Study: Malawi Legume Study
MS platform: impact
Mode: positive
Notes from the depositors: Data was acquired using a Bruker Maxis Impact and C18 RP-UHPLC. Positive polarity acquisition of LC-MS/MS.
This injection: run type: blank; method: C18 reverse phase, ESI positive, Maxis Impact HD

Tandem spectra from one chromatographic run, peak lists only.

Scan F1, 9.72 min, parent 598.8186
596.5961; 17
579.5668; 7
458.2913; 8
430.9071; 10
426.8131; 7
362.9210; 9
350.8019; 8
324.8915; 9
303.1364; 7
297.2789; 6
280.1784; 9
258.8898; 7
254.9489; 7
232.8964; 7
226.9510; 100
190.9680; 8
158.9631; 16
90.9759; 29

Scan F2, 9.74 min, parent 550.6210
550.6274; 100
506.9918; 2
504.9749; 1
489.3646; 1
486.9724; 1
484.9618; 2
299.3506; 1
298.3442; 5
288.1208; 1
261.0551; 1
243.9527; 3
226.9496; 3
216.9225; 3
158.9611; 2
156.9446; 1
156.0788; 2
90.9782; 4
82.9425; 2

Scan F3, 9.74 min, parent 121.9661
122.0757; 12
121.9668; 100
120.9593; 6

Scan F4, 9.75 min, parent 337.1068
337.1045; 100
335.2355; 5
334.9577; 3
309.0948; 3
295.1971; 4
271.1247; 5
270.9740; 4
268.9969; 12
203.0524; 4
200.9561; 5
198.9977; 3
171.0002; 4

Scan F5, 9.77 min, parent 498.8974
496.9709; 6
496.8380; 9
388.8495; 6
367.1226; 8
362.9393; 6
362.8851; 6
351.9866; 7
294.9382; 12
292.9408; 8
286.8816; 9
227.9545; 12
226.9514; 100
224.9220; 6
192.8980; 9
158.9643; 73
157.9800; 6
90.9765; 33
90.9560; 8

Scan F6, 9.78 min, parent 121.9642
121.9659; 100
103.9590; 4
98.9441; 6

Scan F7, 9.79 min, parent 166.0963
166.0988; 100
148.0804; 6
127.0064; 4
125.0853; 14
124.0871; 51
124.0682; 7
85.0382; 5
84.0383; 5

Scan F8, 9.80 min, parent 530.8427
486.9910; 3
466.9388; 3
463.1075; 3
392.9610; 3
362.9296; 4
358.9276; 3
326.9377; 4
311.3031; 3
294.9333; 5
284.8188; 3
233.0802; 3
233.0029; 3
226.9521; 100
177.0455; 3
162.0163; 4
159.9792; 3
158.9651; 16
90.9764; 10

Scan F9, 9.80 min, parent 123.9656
123.9637; 100
107.0586; 19
83.0581; 42

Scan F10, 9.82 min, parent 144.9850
144.9822; 41
131.9602; 10
123.9658; 5
122.9684; 2
121.9652; 100

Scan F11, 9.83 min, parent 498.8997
483.0002; 5
431.0019; 5
430.9167; 5
369.9866; 5
362.9065; 7
344.7851; 6
320.8148; 5
292.9680; 6
270.0160; 7
236.0608; 7
227.9502; 5
226.9511; 100
226.9148; 6
162.9965; 5
158.9641; 31
125.9755; 8
107.9741; 8
90.9769; 39

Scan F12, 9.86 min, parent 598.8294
596.8891; 7
596.5963; 7
578.9872; 7
575.4734; 9
563.3342; 7
558.9286; 10
504.9242; 8
430.9180; 6
362.9102; 11
337.1031; 6
323.1461; 7
294.8162; 6
244.9261; 8
226.9510; 100
158.9668; 29
152.9637; 7
130.9695; 7
90.9784; 16

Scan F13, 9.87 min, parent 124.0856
124.0868; 100
121.9632; 1
83.0582; 2

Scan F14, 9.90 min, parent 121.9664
121.9655; 100
98.9502; 3

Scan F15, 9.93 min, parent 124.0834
124.0869; 100
122.1159; 1
107.0605; 1
83.0590; 1

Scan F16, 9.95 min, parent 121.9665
121.9649; 100
110.0047; 8

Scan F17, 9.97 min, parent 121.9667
121.9660; 100
94.0667; 8

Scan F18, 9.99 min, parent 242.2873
242.2843; 100
235.9148; 2
184.9733; 3
175.0325; 2
173.9694; 2
171.9649; 2
138.0869; 2
127.1489; 1
99.1112; 3
90.9793; 2
85.1032; 10

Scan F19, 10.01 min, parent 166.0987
166.0973; 100
126.1263; 6
126.0670; 6
125.0744; 16
124.0865; 51
120.9639; 9
83.0613; 15
81.0412; 8

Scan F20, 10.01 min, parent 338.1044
338.1019; 100
336.1212; 17
311.0300; 18
254.2490; 18
241.1067; 18
223.0044; 35
205.0476; 23
204.9824; 23
200.8658; 30
189.0009; 21
170.0326; 37
158.9604; 27
134.9991; 25
90.9767; 21

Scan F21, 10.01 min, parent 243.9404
242.2840; 100
242.2339; 5
242.1593; 6
215.8858; 5
210.8907; 7
175.0030; 7
148.0848; 6
135.9904; 5
133.9714; 5
124.0887; 4
116.9883; 5
107.9662; 26
106.9519; 5
86.1076; 9
85.1021; 14

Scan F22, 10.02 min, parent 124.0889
124.0867; 100
84.0406; 1
83.0618; 1
82.0573; 1

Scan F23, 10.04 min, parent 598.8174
559.0013; 9
504.6891; 11
466.3330; 7
463.0524; 8
430.9196; 15
362.9257; 52
348.9197; 7
325.9816; 7
294.9347; 18
263.9538; 9
226.9501; 100
218.9253; 9
200.9570; 10
190.0195; 6
188.9446; 9
158.9683; 37
158.9072; 7
90.9755; 36

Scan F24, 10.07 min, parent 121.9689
122.0965; 12
121.9668; 100
121.0801; 4

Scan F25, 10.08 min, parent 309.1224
307.1770; 31
307.1092; 25
272.0246; 55
266.9867; 24
265.0923; 39
254.8244; 36
251.0899; 28
249.1454; 47
242.8329; 33
240.9661; 53
235.0923; 31
227.1069; 37
199.0886; 33
184.8891; 28
174.9329; 27
152.9650; 39
140.9763; 25
90.9764; 100

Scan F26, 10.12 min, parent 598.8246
542.3250; 10
438.8972; 12
430.9357; 9
396.1217; 12
392.9974; 12
386.9318; 11
365.1535; 11
364.8976; 10
362.9259; 68
362.8386; 10
325.0322; 11
307.1099; 10
294.9399; 25
244.9085; 13
226.9488; 100
198.9593; 12
158.9639; 70
90.9774; 20

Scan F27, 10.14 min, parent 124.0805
121.9670; 64
116.9731; 70
107.0630; 100
84.0475; 51
83.0610; 76
82.0597; 79

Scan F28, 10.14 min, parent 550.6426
547.5040; 19
547.3571; 28
546.8571; 17
535.0117; 20
481.1921; 15
412.8458; 21
315.9352; 15
299.3563; 24
298.3468; 100
245.0971; 14
233.9975; 15
226.9508; 28
207.1067; 16
200.9577; 15
175.9529; 17
148.9874; 18
122.0333; 16
90.9746; 15

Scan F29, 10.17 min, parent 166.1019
166.0984; 100
164.1237; 7
149.0734; 8
148.0847; 9
124.0867; 76
107.0597; 7
83.0621; 13

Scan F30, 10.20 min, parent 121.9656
121.9652; 100
96.0697; 7

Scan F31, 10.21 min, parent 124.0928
114.0480; 28
107.0636; 80
83.0586; 100

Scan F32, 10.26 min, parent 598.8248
596.4000; 7
595.3823; 4
551.0143; 5
504.9229; 4
386.9528; 4
374.9215; 4
362.9195; 11
350.9187; 4
336.8948; 4
326.8703; 4
294.9313; 5
263.9608; 4
227.9545; 5
226.9519; 100
217.9525; 4
200.9536; 7
158.9650; 37
90.9772; 10

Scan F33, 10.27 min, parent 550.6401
548.6536; 12
548.4966; 14
547.3304; 14
501.9943; 13
467.6599; 16
379.9185; 12
362.9397; 13
346.2043; 12
299.3466; 18
298.3424; 100
284.3320; 14
283.0842; 14
277.9109; 12
250.0331; 13
243.9469; 21
228.9659; 17
226.9526; 22
191.0070; 16

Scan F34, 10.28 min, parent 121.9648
122.1014; 20
122.0683; 8
121.9654; 100
120.9656; 9

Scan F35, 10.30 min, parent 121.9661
121.9659; 100
119.9713; 5
95.0578; 9

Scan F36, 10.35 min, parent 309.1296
309.1295; 100
307.2018; 6
306.3803; 9
268.0280; 7
251.0048; 9
241.0409; 7
240.9593; 7
226.9603; 10
195.9793; 9
193.9873; 7
174.0341; 7
172.9794; 11
158.9591; 5
107.9672; 8
90.9743; 8
87.9693; 7

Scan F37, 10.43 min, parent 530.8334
507.3357; 2
383.0065; 2
365.1495; 2
360.9884; 2
352.8044; 2
350.9760; 2
326.7935; 2
300.9635; 3
294.9379; 4
255.9844; 2
246.9318; 2
227.9283; 2
226.9517; 100
160.9642; 2
158.9659; 28
120.9862; 2
108.9818; 4
90.9768; 17

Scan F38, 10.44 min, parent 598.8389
576.0106; 7
552.9800; 8
504.9393; 8
464.0887; 6
434.9481; 6
430.9185; 16
416.9298; 7
390.3434; 6
362.9229; 25
324.8996; 6
294.9435; 22
246.1051; 7
226.9522; 100
162.9989; 9
158.9642; 41
158.9308; 12
122.9850; 10
90.9756; 8

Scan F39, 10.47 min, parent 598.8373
596.6044; 10
596.5658; 5
596.3757; 6
508.0229; 6
487.3320; 6
431.7824; 11
430.9214; 8
362.9310; 49
326.8740; 6
310.8861; 6
300.2893; 6
294.9442; 10
294.9005; 6
282.2723; 5
226.9504; 100
158.9638; 24
106.9628; 6
90.9777; 10

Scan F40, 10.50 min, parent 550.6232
550.6292; 100
548.0568; 1
504.9394; 2
481.2826; 2
437.0279; 1
412.1092; 1
379.9208; 2
345.2404; 5
320.1891; 2
299.3495; 1
298.3445; 6
243.9399; 2
226.9515; 6
184.8908; 1
163.0109; 2
158.9679; 1
107.9641; 1
90.9714; 1
